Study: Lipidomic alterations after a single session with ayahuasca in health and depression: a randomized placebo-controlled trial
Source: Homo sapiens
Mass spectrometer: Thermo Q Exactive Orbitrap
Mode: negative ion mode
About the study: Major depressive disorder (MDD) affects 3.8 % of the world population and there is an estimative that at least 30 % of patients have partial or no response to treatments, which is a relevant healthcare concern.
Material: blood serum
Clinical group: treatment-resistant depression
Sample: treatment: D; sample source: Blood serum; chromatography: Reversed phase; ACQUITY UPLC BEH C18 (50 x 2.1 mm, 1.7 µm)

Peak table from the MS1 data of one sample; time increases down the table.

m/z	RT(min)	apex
165.0408	5.00	1.1e5
203.9827	5.04	9.5e4
818.5877	5.05	9.8e4
301.1292	5.06	9.4e4
285.2074	5.08	9.5e4
552.3308	5.11	3.9e5
141.0117	5.12	2.4e5
211.9313	5.12	8.5e4
382.0128	5.13	1.5e5
140.9723	5.13	1.3e5
216.9178	5.13	1.2e5
369.3010	5.13	9.3e4
541.3230	5.13	8.8e4
149.0607	5.13	8.8e4
578.3462	5.15	1.9e5
146.9720	5.15	1.3e5
457.9982	5.15	8.7e4
279.9180	5.16	2.3e5
361.0121	5.16	9.4e4
602.3465	5.17	5.1e5
411.1614	5.17	1.1e5
189.9796	5.18	9.2e4
130.0873	5.18	8.9e4
194.9280	5.18	8.9e4
221.0667	5.20	2.9e5
698.2868	5.21	1.3e5
375.2752	5.22	3.7e5
547.2609	5.22	2.4e5
671.2676	5.23	1.7e5
681.2965	5.23	1.7e5
253.1444	5.23	8.8e4
624.2362	5.24	9.0e4
279.9180	5.26	2.4e5
217.0867	5.26	1.4e5
155.1077	5.26	8.9e4
216.9942	5.27	3.0e5
141.0117	5.27	2.6e5
295.2641	5.28	1.4e5
205.1598	5.28	8.5e4
146.9597	5.31	1.2e5
548.2584	5.31	1.1e5
390.3123	5.33	4.5e5
538.9984	5.33	1.8e5
130.0872	5.36	9.2e4
142.9098	5.36	8.5e4
216.9888	5.37	1.2e5
165.0408	5.38	9.6e4
452.0729	5.39	1.1e5
226.1448	5.39	9.9e4
689.5579	5.42	3.6e5
326.1877	5.42	3.2e5
389.0772	5.42	3.1e5
202.9969	5.42	1.7e5
437.0253	5.42	1.4e5
171.0663	5.42	1.4e5
185.0278	5.42	1.3e5
544.2860	5.42	1.2e5
298.1560	5.42	1.1e5
618.2987	5.43	4.5e5
390.3143	5.43	3.8e5
213.0257	5.43	3.1e5
159.0662	5.43	2.8e5
228.0451	5.43	2.8e5
255.1968	5.43	2.7e5
592.2815	5.43	2.3e5
339.2907	5.43	2.0e5
216.9187	5.43	1.9e5
396.9823	5.43	1.5e5
379.2523	5.43	1.5e5
139.0070	5.43	1.4e5
407.2656	5.43	1.4e5
313.2385	5.43	1.2e5
217.1081	5.43	1.2e5
241.1808	5.43	1.1e5
547.3113	5.43	1.1e5
142.0121	5.43	1.0e5
255.1241	5.43	9.3e4
389.5001	5.44	5.1e5
615.3238	5.44	5.0e5
538.3487	5.44	3.5e5
392.2655	5.44	3.2e5
115.9207	5.44	2.9e5
318.0365	5.44	2.8e5
155.0713	5.44	2.8e5
319.0338	5.44	2.5e5
264.1606	5.44	2.3e5
287.0446	5.44	1.9e5
817.5795	5.44	1.8e5
510.3286	5.44	1.7e5
162.0196	5.44	1.7e5
259.1189	5.44	1.6e5
304.9644	5.44	1.6e5
494.3416	5.44	1.5e5
373.1874	5.44	1.4e5
126.9872	5.44	1.4e5
329.1607	5.44	1.3e5
159.1025	5.44	1.3e5
186.1136	5.44	1.3e5
423.3852	5.44	1.2e5
449.0973	5.44	1.2e5
